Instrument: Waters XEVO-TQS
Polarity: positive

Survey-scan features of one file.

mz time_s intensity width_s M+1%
686.211 22 8.0e6 35 -
757.257 32 8.2e6 35 -
363.049 32 7.8e6 82 -
536.055 32 6.7e6 28 -
388.779 35 7.3e6 35 -
408.045 38 7.5e6 54 -
571.130 41 8.3e6 85 -
363.177 41 7.8e6 54 -
611.965 44 8.7e6 66 -
612.029 44 8.2e6 38 -
305.572 47 7.9e6 32 -
334.887 47 7.7e6 41 -
389.419 47 7.6e6 13 -
334.951 47 7.4e6 44 -
408.237 47 7.0e6 32 -
389.355 51 7.1e6 22 -
570.938 54 8.7e6 44 -
488.563 57 8.6e6 161 -
407.789 57 7.4e6 32 -
570.874 57 6.8e6 19 -
335.143 60 7.6e6 38 -
335.015 63 8.5e6 32 -
709.957 63 7.8e6 38 -
709.893 63 7.7e6 28 -
363.241 66 8.4e6 152 -
535.991 70 9.5e6 66 -
757.321 73 8.9e6 66 -
401.644 73 8.2e6 28 -
516.725 73 8.1e6 32 -
535.671 73 7.7e6 76 -
759.369 76 8.7e6 85 -
759.561 76 8.2e6 146 -
362.857 76 7.8e6 114 -
335.079 76 7.1e6 73 -
139.415 79 9.3e6 16 -
388.779 79 9.0e6 92 -
571.386 79 7.6e6 108 -
535.479 79 7.0e6 32 -
363.305 79 6.6e6 35 -
611.261 82 7.9e6 16 -
686.979 82 7.8e6 63 -
686.147 85 8.2e6 32 -
429.934 89 9.3e6 104 -
570.810 89 7.8e6 41 -
513.525 92 9.0e6 51 -
389.355 92 8.1e6 92 -
388.843 92 8.0e6 142 -
686.467 92 7.2e6 38 -
759.433 95 8.4e6 63 -
429.742 95 6.5e6 28 -
571.066 98 8.2e6 92 -
541.815 98 7.4e6 41 -
268.513 98 7.3e6 41 -
362.921 98 7.0e6 38 -
686.787 101 7.1e6 35 -
334.951 104 7.6e6 19 -
571.450 108 8.1e6 35 -
710.213 108 7.4e6 28 -
389.419 108 7.2e6 32 -
407.981 114 8.7e6 38 -
569.722 114 7.8e6 60 -
91.027 114 7.8e6 25 -
540.215 114 6.8e6 32 -
489.843 114 6.8e6 16 -
408.109 117 9.0e6 16 -
571.258 117 8.0e6 66 -
760.009 117 7.9e6 38 -
335.335 117 7.6e6 44 -
429.806 117 7.1e6 54 -
429.998 120 8.1e6 139 -
759.497 120 7.7e6 25 -
571.002 120 7.2e6 38 -
570.874 120 7.2e6 28 -
331.431 123 8.4e6 70 -
759.689 123 8.2e6 19 -
408.173 127 7.5e6 25 -
430.254 130 8.7e6 114 -
430.382 130 6.8e6 22 -
363.049 130 6.6e6 32 -
686.851 133 6.5e6 32 -
759.945 139 6.8e6 57 -
570.938 139 6.7e6 16 -
401.644 142 8.4e6 79 -
305.572 142 8.0e6 47 -
584.187 142 6.8e6 76 -
540.151 146 6.9e6 19 -
334.823 146 6.6e6 28 -
798.220 152 7.9e6 25 -
709.509 152 7.5e6 19 -
571.130 158 6.6e6 16 -
757.321 165 7.2e6 28 -
753.864 168 6.7e6 22 -
389.099 171 8.2e6 54 -
759.049 171 7.2e6 82 -
750.664 171 7.1e6 152 -
750.600 174 7.4e6 98 -
685.635 174 7.1e6 35 -
430.254 174 7.0e6 35 -
540.215 177 6.8e6 28 -
489.587 180 7.4e6 47 -
750.728 180 7.3e6 85 -
571.002 180 6.6e6 35 -
562.169 187 7.4e6 32 -
798.540 187 6.7e6 47 -
622.398 187 6.5e6 25 -
798.604 190 8.7e6 250 -
758.473 190 7.1e6 16 -
709.509 193 7.1e6 57 -
518.133 196 8.0e6 32 -
540.279 196 7.1e6 13 -
584.059 196 6.8e6 25 -
457.521 199 7.5e6 41 -
710.405 199 7.0e6 22 -
797.964 202 6.7e6 25 -
750.856 206 7.5e6 51 -
389.227 206 7.3e6 76 -
540.087 206 7.2e6 63 -
389.291 206 6.8e6 32 -
759.497 212 6.7e6 25 -
363.177 215 7.7e6 73 -
750.920 218 7.7e6 158 -
389.355 218 6.7e6 19 -
584.187 228 7.4e6 82 -
758.473 231 6.7e6 16 -
123.926 234 6.4e6 28 -
180.506 237 1.4e7 95 -
457.521 237 6.7e6 35 -
584.315 237 6.7e6 92 -
797.964 240 8.1e6 38 -
666.433 240 6.9e6 44 -
540.215 244 7.0e6 79 -
180.890 247 2.2e7 183 -
180.826 250 2.0e7 98 -
181.211 250 1.3e7 253 -
750.792 250 8.1e6 104 -
540.023 250 7.9e6 35 -
759.497 250 7.3e6 13 -
181.018 253 2.1e7 199 -
181.275 253 9.1e6 95 -
180.442 253 8.6e6 95 -
488.371 253 7.1e6 70 -
139.799 259 4.2e7 92 -
139.735 259 4.1e7 73 -
139.863 259 4.0e7 95 -
139.671 259 3.7e7 111 -
139.607 259 3.3e7 187 -
139.543 259 3.1e7 82 -
140.183 259 3.0e7 95 -
139.415 259 1.2e7 82 -
140.311 259 1.0e7 70 -
180.954 263 2.1e7 187 -
180.570 263 1.9e7 117 -
402.476 263 7.1e6 60 -
542.263 266 7.5e6 63 -
542.199 266 6.5e6 63 -
759.753 269 7.6e6 79 -
489.523 275 6.6e6 19 -
540.151 278 6.9e6 95 -
758.473 291 8.4e6 66 -
460.529 297 8.1e6 28 -
540.279 301 7.3e6 85 -
759.881 304 7.6e6 89 -
584.059 304 7.1e6 70 -
759.433 304 6.5e6 25 -
759.497 307 6.6e6 51 -
710.533 310 6.5e6 22 -
539.959 310 6.4e6 38 -
540.023 313 7.9e6 41 -
516.597 313 6.9e6 22 -
578.554 316 6.8e6 22 -
798.796 316 6.6e6 19 -
488.243 323 8.1e6 66 -
750.728 323 7.7e6 73 -
750.472 323 6.7e6 22 -
488.307 323 6.5e6 38 -
584.251 332 7.9e6 63 -
759.689 335 8.6e6 139 -
750.856 335 7.1e6 66 -
684.227 345 8.8e6 60 -
758.217 345 8.8e6 215 -
540.215 348 8.4e6 47 -
540.087 348 8.2e6 60 -
534.519 348 7.7e6 35 -
584.315 348 7.1e6 22 -
759.369 351 8.9e6 22 -
759.497 354 7.4e6 108 -
760.073 354 6.8e6 114 -
758.665 358 9.4e6 240 -
758.409 358 9.0e6 215 -
759.881 358 7.5e6 133 -
684.931 358 7.0e6 32 -
759.753 364 8.4e6 98 -
181.275 364 7.6e6 35 -
139.415 364 7.4e6 85 -
666.561 364 7.0e6 22 -
760.009 364 6.9e6 54 -
758.473 367 1.0e7 111 -
759.177 367 8.4e6 187 -
798.860 367 7.0e6 73 -
460.465 367 6.9e6 63 -
